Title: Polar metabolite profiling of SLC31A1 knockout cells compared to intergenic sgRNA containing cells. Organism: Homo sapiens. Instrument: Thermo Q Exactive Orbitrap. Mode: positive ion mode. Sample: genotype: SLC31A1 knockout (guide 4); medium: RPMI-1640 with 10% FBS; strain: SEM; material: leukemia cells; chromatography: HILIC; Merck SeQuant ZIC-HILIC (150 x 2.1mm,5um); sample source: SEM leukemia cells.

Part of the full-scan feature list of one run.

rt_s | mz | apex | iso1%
454 | 202.180 | 5.9e5 | -
454 | 168.069 | 5.8e5 | -
454 | 130.159 | 5.2e5 | -
454 | 212.104 | 5.2e5 | -
454 | 242.113 | 5.1e5 | -
454 | 196.072 | 4.7e5 | -
454 | 149.060 | 4.4e5 | -
454 | 260.124 | 3.9e5 | -
454 | 241.118 | 3.8e5 | -
454 | 184.073 | 3.7e5 | -
454 | 194.103 | 3.7e5 | -
454 | 317.134 | 3.7e5 | -
454 | 207.124 | 3.3e5 | -
454 | 123.040 | 3.2e5 | -
454 | 228.098 | 3.1e5 | -
454 | 158.118 | 2.9e5 | -
454 | 258.108 | 2.8e5 | -
454 | 172.108 | 2.6e5 | -
454 | 786.161 | 2.4e5 | -
454 | 239.066 | 2.4e5 | -
454 | 266.066 | 2.2e5 | -
455 | 113.035 | 2.3e6 | -
455 | 249.060 | 5.8e5 | -
455 | 271.042 | 4.9e5 | -
455 | 360.128 | 2.7e5 | -
455 | 373.074 | 2.6e5 | -
456 | 148.060 | 1.8e6 | -
456 | 266.087 | 1.5e6 | -
457 | 203.055 | 1.3e6 | -
457 | 129.066 | 5.7e5 | -
457 | 142.096 | 4.7e5 | -
457 | 261.072 | 3.6e5 | -
457 | 132.102 | 2.5e5 | -
457 | 151.079 | 2.5e5 | -
457 | 187.060 | 2.4e5 | -
458 | 122.081 | 1.8e6 | -
458 | 188.101 | 1.2e6 | -
458 | 194.056 | 1.0e6 | -
458 | 147.044 | 8.7e5 | -
458 | 119.049 | 8.5e5 | -
458 | 227.055 | 5.4e5 | -
458 | 144.096 | 4.9e5 | -
458 | 160.097 | 3.7e5 | -
458 | 143.053 | 3.4e5 | -
458 | 344.133 | 2.6e5 | -
458 | 237.196 | 2.6e5 | -
459 | 156.074 | 1.7e6 | -
459 | 123.044 | 1.5e6 | -
459 | 359.108 | 9.1e5 | -
459 | 151.050 | 9.0e5 | -
459 | 173.081 | 5.3e5 | -
459 | 118.065 | 3.1e5 | -
459 | 229.154 | 2.9e5 | -
459 | 760.581 | 2.4e5 | -
460 | 128.071 | 2.0e6 | -
460 | 127.076 | 1.6e6 | -
460 | 178.050 | 4.8e5 | -
460 | 188.068 | 2.8e5 | -
460 | 663.452 | 2.6e5 | -
460 | 142.086 | 2.2e5 | -
462 | 272.043 | 2.5e5 | -
463 | 341.097 | 5.8e5 | -
463 | 305.086 | 5.2e5 | -
463 | 258.988 | 4.5e5 | -
463 | 255.016 | 3.9e5 | -
463 | 170.081 | 3.8e5 | -
463 | 209.011 | 3.4e5 | -
463 | 276.998 | 2.9e5 | -
463 | 129.092 | 2.6e5 | -
464 | 243.028 | 3.6e5 | -
464 | 165.051 | 2.4e5 | -
465 | 238.073 | 9.6e5 | -
465 | 254.032 | 6.7e5 | -
465 | 95.060 | 5.3e5 | -
465 | 213.051 | 4.8e5 | -
465 | 347.096 | 4.3e5 | -
465 | 329.134 | 4.3e5 | -
465 | 168.138 | 2.5e5 | -
466 | 124.063 | 1.2e6 | -
466 | 209.092 | 9.2e5 | -
466 | 163.006 | 8.8e5 | -
466 | 197.092 | 8.1e5 | -
466 | 303.099 | 3.1e5 | -
466 | 263.087 | 3.1e5 | -
466 | 371.108 | 2.9e5 | -
466 | 142.074 | 2.7e5 | -
467 | 190.084 | 1.1e6 | -
467 | 218.079 | 3.5e5 | -
467 | 309.071 | 2.4e5 | -
469 | 189.156 | 4.8e5 | -
469 | 162.040 | 3.9e5 | -
469 | 142.134 | 3.7e5 | -
469 | 104.034 | 2.5e5 | -
469 | 272.088 | 2.3e5 | -
469 | 339.118 | 2.2e5 | -
470 | 415.134 | 6.1e5 | -
470 | 306.082 | 3.1e5 | -
470 | 187.043 | 3.0e5 | -
470 | 383.217 | 2.9e5 | -
470 | 295.057 | 2.2e5 | -
